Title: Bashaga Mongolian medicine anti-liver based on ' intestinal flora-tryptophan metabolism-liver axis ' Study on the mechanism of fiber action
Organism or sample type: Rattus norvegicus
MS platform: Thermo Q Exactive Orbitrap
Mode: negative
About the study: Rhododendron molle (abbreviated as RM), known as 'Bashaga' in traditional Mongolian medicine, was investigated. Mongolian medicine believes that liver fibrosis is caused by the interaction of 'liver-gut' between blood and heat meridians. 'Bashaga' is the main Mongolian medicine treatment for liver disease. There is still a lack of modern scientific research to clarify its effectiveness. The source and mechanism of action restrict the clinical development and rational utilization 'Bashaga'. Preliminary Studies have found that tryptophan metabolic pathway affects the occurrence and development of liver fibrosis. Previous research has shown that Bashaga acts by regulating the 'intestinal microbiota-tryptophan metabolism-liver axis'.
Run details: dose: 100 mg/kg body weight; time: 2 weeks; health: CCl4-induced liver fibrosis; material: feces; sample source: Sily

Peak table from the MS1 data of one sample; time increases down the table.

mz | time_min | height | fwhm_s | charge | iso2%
208.0278 | 2.37 | 6.5e4 | 31 | - | -
159.8590 | 2.37 | 6.0e4 | 33 | - | -
297.9824 | 2.37 | 5.8e4 | 10 | - | -
200.8580 | 2.37 | 5.4e4 | 33 | - | -
149.9120 | 2.37 | 5.3e4 | 37 | - | -
142.8747 | 2.37 | 4.9e4 | 29 | - | -
162.9127 | 2.37 | 4.5e4 | 49 | - | -
123.9007 | 2.37 | 4.2e4 | 51 | - | -
299.9778 | 2.37 | 3.0e4 | 12 | - | -
355.9750 | 2.40 | 6.8e4 | 8 | - | -
179.0552 | 2.40 | 5.3e4 | 18 | - | -
182.0450 | 2.40 | 3.9e4 | 21 | - | -
160.8916 | 2.40 | 3.8e4 | 64 | - | -
200.9968 | 2.44 | 8.1e4 | 10 | - | -
335.1459 | 2.44 | 7.0e4 | 30 | - | -
195.0326 | 2.44 | 5.0e4 | 18 | - | -
250.9976 | 2.44 | 4.3e4 | 10 | - | -
244.0936 | 2.44 | 4.1e4 | 17 | - | -
350.1093 | 2.44 | 3.7e4 | 23 | - | -
275.0231 | 2.44 | 3.5e4 | 13 | - | -
261.9290 | 2.44 | 3.2e4 | 10 | - | -
233.1138 | 2.44 | 3.2e4 | 13 | - | -
238.0021 | 2.44 | 3.1e4 | 10 | - | -
188.0015 | 2.47 | 5.5e5 | 10 | 1 | -
202.0285 | 2.47 | 5.0e5 | 10 | - | -
243.0620 | 2.47 | 4.8e5 | 8 | 1 | -
236.0230 | 2.47 | 4.7e5 | 12 | 1 | 4
227.9363 | 2.47 | 2.3e5 | 8 | - | -
218.1029 | 2.47 | 2.3e5 | 12 | - | -
204.0871 | 2.47 | 2.1e5 | 10 | - | -
187.1080 | 2.47 | 2.1e5 | 12 | - | -
224.0229 | 2.47 | 2.1e5 | 8 | - | -
245.0776 | 2.47 | 1.9e5 | 8 | - | -
184.0719 | 2.47 | 1.6e5 | 8 | - | -
233.9720 | 2.47 | 1.6e5 | 6 | - | -
225.0911 | 2.47 | 1.4e5 | 8 | - | -
140.0817 | 2.47 | 1.4e5 | 6 | - | -
306.1128 | 2.47 | 1.3e5 | 12 | - | -
101.0231 | 2.47 | 1.2e5 | 12 | - | -
288.1201 | 2.47 | 1.2e5 | 10 | - | -
399.1143 | 2.47 | 1.2e5 | 10 | - | -
187.0716 | 2.47 | 1.1e5 | 8 | - | -
244.9389 | 2.47 | 9.8e4 | 10 | - | -
150.0410 | 2.47 | 9.8e4 | 8 | - | -
473.1511 | 2.47 | 9.2e4 | 10 | - | -
321.1302 | 2.47 | 9.1e4 | 8 | - | -
217.1188 | 2.47 | 8.8e4 | 8 | - | -
178.0170 | 2.47 | 8.1e4 | 10 | - | -
200.9489 | 2.47 | 8.1e4 | 8 | - | -
231.0983 | 2.47 | 7.7e4 | 10 | - | -
163.0060 | 2.47 | 7.4e4 | 8 | - | -
318.1305 | 2.47 | 7.4e4 | 12 | - | -
124.0061 | 2.47 | 7.4e4 | 6 | - | -
312.0547 | 2.47 | 7.4e4 | 6 | - | -
309.0398 | 2.47 | 7.4e4 | 8 | - | -
153.0295 | 2.47 | 7.1e4 | 8 | - | -
198.0877 | 2.47 | 6.8e4 | 10 | - | -
331.0339 | 2.47 | 6.5e4 | 6 | - | -
277.0387 | 2.47 | 6.4e4 | 8 | - | -
228.0621 | 2.47 | 6.0e4 | 16 | - | -
299.0442 | 2.47 | 5.9e4 | 8 | - | -
907.3068 | 2.47 | 5.8e4 | 10 | - | -
283.9979 | 2.47 | 5.8e4 | 6 | - | -
250.0388 | 2.47 | 5.7e4 | 10 | - | -
536.1469 | 2.47 | 5.2e4 | 17 | - | -
215.1143 | 2.47 | 5.1e4 | 10 | - | -
253.0385 | 2.47 | 4.8e4 | 10 | - | -
165.0217 | 2.47 | 4.7e4 | 8 | - | -
341.1087 | 2.47 | 4.6e4 | 8 | - | -
223.0818 | 2.47 | 4.5e4 | 8 | - | -
294.0290 | 2.47 | 4.5e4 | 8 | - | -
185.0447 | 2.47 | 4.0e4 | 8 | - | -
304.0129 | 2.47 | 3.9e4 | 8 | - | -
244.0459 | 2.47 | 3.9e4 | 10 | - | -
158.0448 | 2.47 | 3.6e4 | 15 | - | -
349.1615 | 2.47 | 3.6e4 | 15 | - | -
266.0705 | 2.47 | 3.5e4 | 8 | - | -
263.0341 | 2.47 | 3.5e4 | 12 | - | -
261.9415 | 2.47 | 3.5e4 | 12 | - | -
206.1027 | 2.47 | 3.4e4 | 29 | - | -
201.0875 | 2.47 | 3.3e4 | 8 | - | -
289.9367 | 2.47 | 3.2e4 | 8 | - | -
160.0605 | 2.47 | 3.1e4 | 15 | - | -
215.0667 | 2.47 | 3.1e4 | 8 | - | -
251.0770 | 2.50 | 4.9e5 | 10 | 1 | -
305.1353 | 2.50 | 1.2e5 | 12 | - | -
261.1454 | 2.50 | 6.3e4 | 13 | - | -
262.1295 | 2.50 | 6.3e4 | 13 | - | -
351.0025 | 2.50 | 4.5e4 | 9 | - | -
171.9459 | 2.50 | 4.1e4 | 9 | - | -
220.0723 | 2.50 | 4.0e4 | 15 | - | -
351.1925 | 2.50 | 3.6e4 | 13 | - | -
324.0395 | 2.50 | 3.5e4 | 10 | - | -
280.1037 | 2.54 | 1.6e5 | 11 | - | -
205.0281 | 2.54 | 1.4e5 | 11 | - | -
275.1249 | 2.57 | 2.0e5 | 14 | - | -
281.1253 | 2.57 | 5.3e4 | 10 | - | -
254.0893 | 2.57 | 3.6e4 | 9 | - | -
159.8928 | 2.57 | 3.5e4 | 54 | - | -
310.9642 | 2.57 | 3.4e4 | 8 | - | -
122.0235 | 2.61 | 3.3e5 | 10 | - | -
174.0398 | 2.61 | 3.0e5 | 10 | - | -
221.9495 | 2.61 | 2.0e5 | 8 | - | -
148.0427 | 2.61 | 1.7e5 | 8 | - | -
293.9740 | 2.61 | 1.0e5 | 8 | - | -
143.0451 | 2.61 | 1.0e5 | 10 | - | -
199.8503 | 2.61 | 7.6e4 | 51 | - | -
273.9659 | 2.61 | 7.3e4 | 10 | - | -
175.0714 | 2.61 | 5.0e4 | 8 | - | -
129.9351 | 2.61 | 4.9e4 | 66 | - | -
132.0654 | 2.61 | 4.8e4 | 14 | - | -
236.9605 | 2.61 | 4.7e4 | 8 | - | -
292.9661 | 2.61 | 4.0e4 | 8 | - | -
231.8943 | 2.61 | 3.6e4 | 77 | - | -
207.9305 | 2.65 | 5.1e5 | 62 | - | -
137.0345 | 2.65 | 2.9e5 | 12 | - | -
272.0888 | 2.65 | 2.5e5 | 16 | 1 | -
252.9160 | 2.65 | 1.7e5 | 49 | - | -
163.9403 | 2.65 | 4.2e4 | 60 | - | -
156.8937 | 2.65 | 3.6e4 | 77 | - | -
274.1198 | 2.65 | 3.2e4 | 14 | - | -
235.9257 | 2.68 | 5.7e5 | 49 | - | -
144.9223 | 2.68 | 2.7e5 | 113 | - | -
261.8508 | 2.68 | 1.9e5 | 51 | 1 | -
352.8535 | 2.68 | 1.2e5 | 45 | - | -
145.9296 | 2.68 | 8.7e4 | 68 | - | -
378.7783 | 2.68 | 4.3e4 | 10 | - | -
229.9154 | 2.68 | 4.0e4 | 69 | - | -
145.9225 | 2.68 | 3.5e4 | 33 | - | -
747.2671 | 2.71 | 2.1e5 | 14 | 1 | -
542.1838 | 2.71 | 2.0e5 | 12 | - | -
764.2565 | 2.71 | 7.0e4 | 10 | - | -
701.2610 | 2.71 | 5.5e4 | 12 | - | -
164.0567 | 2.74 | 5.9e5 | 8 | - | -
250.9512 | 2.74 | 5.6e5 | 10 | - | -
257.9709 | 2.74 | 4.8e5 | 8 | - | -
269.1254 | 2.74 | 3.1e5 | 8 | - | -
417.7428 | 2.74 | 2.2e5 | 13 | 3 | -
359.0653 | 2.74 | 2.0e5 | 8 | - | -
171.9096 | 2.74 | 1.9e5 | 62 | - | -
326.0910 | 2.74 | 1.7e5 | 8 | - | -
258.1094 | 2.74 | 1.3e5 | 12 | - | -
390.0133 | 2.74 | 1.2e5 | 8 | - | -
312.0546 | 2.74 | 7.2e4 | 18 | - | -
587.1394 | 2.74 | 6.9e4 | 10 | - | -
473.1505 | 2.74 | 6.6e4 | 8 | - | -
193.0710 | 2.74 | 5.9e4 | 10 | - | -
525.1933 | 2.74 | 4.5e4 | 19 | - | -
198.0400 | 2.77 | 6.5e5 | 10 | - | -
172.0605 | 2.77 | 6.2e5 | 10 | - | -
320.0444 | 2.77 | 5.1e5 | 8 | - | -
291.0180 | 2.77 | 5.1e5 | 10 | - | -
307.0966 | 2.77 | 4.6e5 | 8 | 1 | -
268.9972 | 2.77 | 3.8e5 | 10 | - | -
202.1189 | 2.77 | 3.8e5 | 8 | - | -
320.0986 | 2.77 | 3.1e5 | 10 | - | -
232.0822 | 2.77 | 2.9e5 | 10 | - | -
301.1040 | 2.77 | 2.5e5 | 14 | - | -
313.1404 | 2.77 | 2.4e5 | 10 | - | -
154.0499 | 2.77 | 2.3e5 | 10 | - | -
179.0010 | 2.77 | 2.3e5 | 10 | - | -
227.0227 | 2.77 | 2.0e5 | 10 | - | -
237.0070 | 2.77 | 2.0e5 | 10 | - | -
883.2952 | 2.77 | 1.8e5 | 8 | - | -
222.0438 | 2.77 | 1.7e5 | 8 | - | -
335.0915 | 2.77 | 1.6e5 | 10 | - | -
167.0373 | 2.77 | 1.6e5 | 8 | - | -
224.0922 | 2.77 | 1.5e5 | 10 | - | -
225.0434 | 2.77 | 1.5e5 | 10 | - | -
333.0286 | 2.77 | 1.4e5 | 27 | - | -
619.1715 | 2.77 | 1.4e5 | 8 | - | -
207.0326 | 2.77 | 1.4e5 | 10 | - | -
259.9864 | 2.77 | 1.4e5 | 8 | - | -
217.0171 | 2.77 | 1.3e5 | 19 | - | -
147.0288 | 2.77 | 1.3e5 | 8 | - | -
271.1300 | 2.77 | 1.3e5 | 10 | - | -
246.1092 | 2.77 | 1.3e5 | 8 | - | -
239.0227 | 2.77 | 1.2e5 | 8 | - | -
284.1251 | 2.77 | 1.2e5 | 14 | - | -
627.1169 | 2.77 | 1.2e5 | 13 | - | -
201.0509 | 2.77 | 1.2e5 | 8 | - | -
347.0551 | 2.77 | 1.1e5 | 8 | - | -
287.1249 | 2.77 | 1.1e5 | 17 | - | -
365.0655 | 2.77 | 1.1e5 | 10 | - | -
329.0913 | 2.77 | 1.1e5 | 8 | - | -
347.1458 | 2.77 | 1.0e5 | 15 | - | -
300.1198 | 2.77 | 1.0e5 | 10 | - | -
238.0716 | 2.77 | 9.6e4 | 36 | - | -
216.0508 | 2.77 | 9.3e4 | 10 | - | -
266.0339 | 2.77 | 9.2e4 | 8 | - | -
242.1142 | 2.77 | 9.2e4 | 8 | - | -
177.0759 | 2.77 | 8.8e4 | 8 | - | -
338.0553 | 2.77 | 8.5e4 | 10 | - | -
215.1031 | 2.77 | 8.4e4 | 17 | - | -
243.1347 | 2.77 | 8.3e4 | 18 | - | -
328.1512 | 2.77 | 8.2e4 | 17 | - | -
337.0705 | 2.77 | 8.0e4 | 10 | - | -
307.0602 | 2.77 | 7.9e4 | 8 | - | -
373.0887 | 2.77 | 7.9e4 | 8 | - | -
129.0181 | 2.77 | 7.7e4 | 13 | - | -
280.0495 | 2.77 | 7.7e4 | 8 | - | -
399.1143 | 2.77 | 7.5e4 | 10 | - | -
229.1189 | 2.77 | 7.5e4 | 21 | - | -
240.0874 | 2.77 | 7.2e4 | 47 | - | -
226.1192 | 2.77 | 6.9e4 | 10 | - | -
333.1302 | 2.77 | 6.6e4 | 14 | - | -
331.1508 | 2.77 | 6.6e4 | 13 | - | -
348.0394 | 2.77 | 6.5e4 | 10 | - | -
361.1255 | 2.77 | 6.4e4 | 10 | - | -
164.0343 | 2.77 | 6.4e4 | 12 | - | -
130.0498 | 2.77 | 6.4e4 | 13 | - | -
310.0599 | 2.77 | 6.0e4 | 10 | - | -
350.1094 | 2.77 | 6.0e4 | 10 | - | -
190.0172 | 2.77 | 5.4e4 | 10 | - | -
137.0233 | 2.77 | 4.7e4 | 40 | - | -
142.0498 | 2.81 | 6.4e5 | 10 | - | -
389.1201 | 2.81 | 5.5e5 | 6 | - | -
227.0668 | 2.81 | 4.9e5 | 10 | - | -
321.0284 | 2.81 | 4.8e5 | 8 | - | -
245.1139 | 2.81 | 4.4e5 | 13 | - | -
234.0073 | 2.81 | 4.4e5 | 8 | - | -
601.1616 | 2.81 | 4.2e5 | 8 | - | -
307.0491 | 2.81 | 4.0e5 | 8 | - | -
274.0932 | 2.81 | 3.8e5 | 10 | - | -
287.9816 | 2.81 | 3.8e5 | 8 | - | -
281.0334 | 2.81 | 3.7e5 | 10 | - | -
248.0231 | 2.81 | 3.6e5 | 10 | - | -
356.0836 | 2.81 | 3.5e5 | 8 | - | -
495.1835 | 2.81 | 3.3e5 | 8 | - | -
279.0178 | 2.81 | 3.2e5 | 10 | - | -
251.0229 | 2.81 | 2.9e5 | 13 | - | -
254.0700 | 2.81 | 2.8e5 | 6 | - | -
223.0276 | 2.81 | 2.8e5 | 10 | - | -
204.9805 | 2.81 | 2.7e5 | 6 | - | -
204.0870 | 2.81 | 2.7e5 | 10 | - | -
277.0382 | 2.81 | 2.5e5 | 13 | - | -
954.4041 | 2.81 | 2.5e5 | 6 | - | -
340.1510 | 2.81 | 2.3e5 | 10 | - | -
250.0389 | 2.81 | 2.2e5 | 15 | - | -
272.0776 | 2.81 | 2.2e5 | 10 | - | -
278.0339 | 2.81 | 2.2e5 | 17 | - | -
180.0657 | 2.81 | 2.2e5 | 10 | - | -
289.1404 | 2.81 | 2.2e5 | 13 | - | -
253.0385 | 2.81 | 2.1e5 | 13 | - | -
677.1774 | 2.81 | 1.9e5 | 10 | - | -
200.0557 | 2.81 | 1.9e5 | 17 | - | -
266.0893 | 2.81 | 1.9e5 | 8 | - | -
349.1613 | 2.81 | 1.9e5 | 8 | - | -
273.0730 | 2.81 | 1.8e5 | 8 | - | -
275.0782 | 2.81 | 1.8e5 | 8 | - | -
355.0989 | 2.81 | 1.8e5 | 6 | - | -
154.0135 | 2.81 | 1.6e5 | 8 | - | -
228.0984 | 2.81 | 1.6e5 | 13 | - | -
265.1194 | 2.81 | 1.6e5 | 8 | - | -
302.1357 | 2.81 | 1.6e5 | 14 | - | -
266.0781 | 2.81 | 1.6e5 | 8 | - | -
308.0445 | 2.81 | 1.5e5 | 13 | - | -
195.0325 | 2.81 | 1.5e5 | 8 | - | -
839.2296 | 2.81 | 1.5e5 | 8 | - | -
319.0965 | 2.81 | 1.5e5 | 10 | - | -
260.0774 | 2.81 | 1.5e5 | 13 | - | -
267.0179 | 2.81 | 1.5e5 | 10 | - | -
529.1406 | 2.81 | 1.4e5 | 8 | - | -
194.0814 | 2.81 | 1.4e5 | 8 | - | -
203.0553 | 2.81 | 1.4e5 | 10 | - | -
173.0921 | 2.81 | 1.3e5 | 10 | - | -
152.0341 | 2.81 | 1.3e5 | 13 | - | -
144.0655 | 2.81 | 1.3e5 | 15 | - | -
294.0289 | 2.81 | 1.3e5 | 10 | - | -
293.0337 | 2.81 | 1.3e5 | 15 | - | -
290.0341 | 2.81 | 1.3e5 | 17 | - | -
270.1095 | 2.81 | 1.3e5 | 10 | - | -
531.1566 | 2.81 | 1.3e5 | 8 | - | -
234.0978 | 2.81 | 1.3e5 | 10 | - | -
321.0757 | 2.81 | 1.2e5 | 13 | - | -
316.1511 | 2.81 | 1.2e5 | 15 | - | -
294.0652 | 2.81 | 1.1e5 | 13 | - | -
218.0664 | 2.81 | 1.1e5 | 14 | - | -
217.1187 | 2.81 | 1.1e5 | 8 | - | -
276.0547 | 2.81 | 1.1e5 | 15 | - | -
305.0809 | 2.81 | 1.1e5 | 14 | - | -
189.0395 | 2.81 | 1.1e5 | 13 | - | -
259.0390 | 2.81 | 1.1e5 | 8 | - | -
283.1298 | 2.81 | 1.0e5 | 15 | - | -
263.0231 | 2.81 | 1.0e5 | 21 | - | -
294.1194 | 2.81 | 1.0e5 | 15 | - | -
254.0778 | 2.81 | 9.8e4 | 8 | - | -
246.0619 | 2.81 | 9.5e4 | 15 | - | -
215.0556 | 2.81 | 9.2e4 | 27 | - | -
276.1089 | 2.81 | 9.1e4 | 17 | - | -
243.0983 | 2.81 | 8.5e4 | 21 | - | -
240.0986 | 2.81 | 8.2e4 | 17 | - | -
462.1743 | 2.81 | 8.2e4 | 8 | - | -
317.1352 | 2.81 | 7.8e4 | 19 | - | -
358.0351 | 2.81 | 7.8e4 | 8 | - | -
302.0884 | 2.81 | 7.7e4 | 10 | - | -
247.0391 | 2.81 | 7.7e4 | 8 | - | -
315.1197 | 2.81 | 7.6e4 | 17 | - | -
336.0760 | 2.81 | 7.5e4 | 21 | - | -
210.0766 | 2.81 | 7.5e4 | 17 | - | -
154.0611 | 2.81 | 7.5e4 | 51 | - | -
212.0559 | 2.81 | 7.4e4 | 25 | - | -
304.0497 | 2.81 | 7.1e4 | 21 | - | -
314.1356 | 2.81 | 6.9e4 | 15 | - | -
199.0717 | 2.81 | 6.7e4 | 13 | - | -
231.0981 | 2.81 | 6.6e4 | 10 | - | -
233.0663 | 2.81 | 6.5e4 | 10 | - | -
196.0720 | 2.81 | 6.3e4 | 13 | - | -
226.0830 | 2.81 | 6.2e4 | 10 | - | -
309.1455 | 2.81 | 5.8e4 | 25 | - | -
323.0440 | 2.81 | 5.6e4 | 8 | - | -
298.1041 | 2.81 | 5.4e4 | 10 | - | -
269.0338 | 2.81 | 5.1e4 | 15 | - | -
231.0506 | 2.81 | 5.0e4 | 13 | - | -
143.0338 | 2.81 | 4.8e4 | 19 | - | -
379.1066 | 2.84 | 6.4e5 | 10 | 1 | -
108.0441 | 2.84 | 4.9e5 | 10 | - | -
281.9709 | 2.84 | 3.9e5 | 13 | - | -
259.1297 | 2.84 | 3.9e5 | 8 | - | -
117.0180 | 2.84 | 3.6e5 | 8 | - | -
264.9683 | 2.84 | 3.4e5 | 13 | - | -
230.0665 | 2.84 | 3.2e5 | 13 | - | -
291.9955 | 2.84 | 2.8e5 | 15 | - | -
180.0518 | 2.84 | 2.4e5 | 13 | - | -
417.0972 | 2.84 | 2.3e5 | 10 | - | -
276.0179 | 2.84 | 2.1e5 | 10 | - | -
515.1249 | 2.84 | 2.1e5 | 10 | - | -
221.0120 | 2.84 | 2.1e5 | 13 | - | -
120.0442 | 2.84 | 1.9e5 | 13 | - | -
265.0388 | 2.84 | 1.9e5 | 19 | - | -
295.0492 | 2.84 | 1.8e5 | 15 | - | -
267.0544 | 2.84 | 1.8e5 | 19 | - | -
209.0119 | 2.84 | 1.8e5 | 16 | - | -
205.0710 | 2.84 | 1.7e5 | 13 | - | -
535.1776 | 2.84 | 1.7e5 | 8 | - | -
285.1091 | 2.84 | 1.7e5 | 17 | - | -
239.0594 | 2.84 | 1.7e5 | 15 | - | -
257.1141 | 2.84 | 1.6e5 | 17 | - | -
374.9479 | 2.84 | 1.6e5 | 6 | - | -
210.0877 | 2.84 | 1.5e5 | 8 | - | -
235.0279 | 2.84 | 1.5e5 | 23 | - | -
247.0820 | 2.84 | 1.4e5 | 15 | - | -
174.0763 | 2.84 | 1.4e5 | 10 | - | -
207.0867 | 2.84 | 1.4e5 | 8 | - | -
262.0930 | 2.84 | 1.4e5 | 15 | - | -
475.1641 | 2.84 | 1.3e5 | 13 | - | -
249.0977 | 2.84 | 1.3e5 | 13 | - | -
415.1720 | 2.84 | 1.3e5 | 15 | - | -
136.0393 | 2.84 | 1.2e5 | 15 | - | -
244.0825 | 2.84 | 1.2e5 | 21 | - | -
298.1769 | 2.84 | 1.2e5 | 13 | - | -
283.0493 | 2.84 | 1.2e5 | 17 | - | -
186.0399 | 2.84 | 1.1e5 | 13 | - | -
209.0484 | 2.84 | 1.1e5 | 15 | - | -
234.0438 | 2.84 | 1.1e5 | 17 | - | -
292.0496 | 2.84 | 1.0e5 | 19 | - | -
322.0600 | 2.84 | 9.6e4 | 19 | - | -
257.0778 | 2.84 | 9.2e4 | 17 | - | -
273.1092 | 2.84 | 8.7e4 | 19 | - | -
311.0804 | 2.84 | 8.3e4 | 15 | - | -
196.0608 | 2.84 | 8.2e4 | 21 | - | -
260.0234 | 2.84 | 7.8e4 | 25 | - | -
335.0446 | 2.84 | 7.7e4 | 10 | - | -
204.0332 | 2.84 | 7.5e4 | 15 | - | -
301.1403 | 2.84 | 7.2e4 | 17 | - | -
281.1140 | 2.84 | 7.1e4 | 27 | - | -
241.1190 | 2.84 | 7.0e4 | 17 | - | -
327.1197 | 2.84 | 6.9e4 | 13 | - | -
309.0651 | 2.84 | 6.9e4 | 23 | - | -
259.0933 | 2.84 | 6.8e4 | 15 | - | -
258.0618 | 2.84 | 6.8e4 | 17 | - | -
334.0603 | 2.84 | 6.2e4 | 10 | - | -
327.1561 | 2.84 | 5.4e4 | 13 | - | -
345.1301 | 2.84 | 5.3e4 | 10 | - | -
307.0129 | 2.84 | 5.3e4 | 19 | - | -
113.0231 | 2.84 | 4.5e4 | 36 | - | -
226.0352 | 2.88 | 6.4e5 | 10 | - | -
262.0390 | 2.88 | 3.7e5 | 10 | - | -
186.0763 | 2.88 | 3.6e5 | 15 | - | -
303.1197 | 2.88 | 3.1e5 | 17 | - | -
264.0549 | 2.88 | 2.1e5 | 10 | - | -
214.0715 | 2.88 | 1.6e5 | 17 | - | -
191.0917 | 2.88 | 1.3e5 | 13 | - | -
289.0862 | 2.88 | 1.1e5 | 8 | - | -
255.1350 | 2.88 | 1.1e5 | 10 | - | -
477.1802 | 2.88 | 9.4e4 | 13 | - | -
205.0170 | 2.88 | 8.5e4 | 15 | - | -
297.1453 | 2.88 | 5.3e4 | 21 | - | -
253.0828 | 2.88 | 4.4e4 | 17 | - | -
214.0174 | 2.91 | 4.4e5 | 8 | - | -
233.0122 | 2.91 | 4.2e5 | 11 | - | -
220.0280 | 2.91 | 3.3e5 | 15 | - | -
288.0548 | 2.91 | 2.5e5 | 11 | - | -
298.0603 | 2.91 | 2.3e5 | 11 | - | -
235.1184 | 2.91 | 1.7e5 | 11 | - | -
188.0920 | 2.91 | 1.7e5 | 17 | - | -
237.0436 | 2.91 | 1.5e5 | 25 | - | -
138.0185 | 2.91 | 1.4e5 | 11 | - | -
321.1554 | 2.91 | 1.3e5 | 19 | - | -
215.1396 | 2.91 | 1.3e5 | 8 | - | -
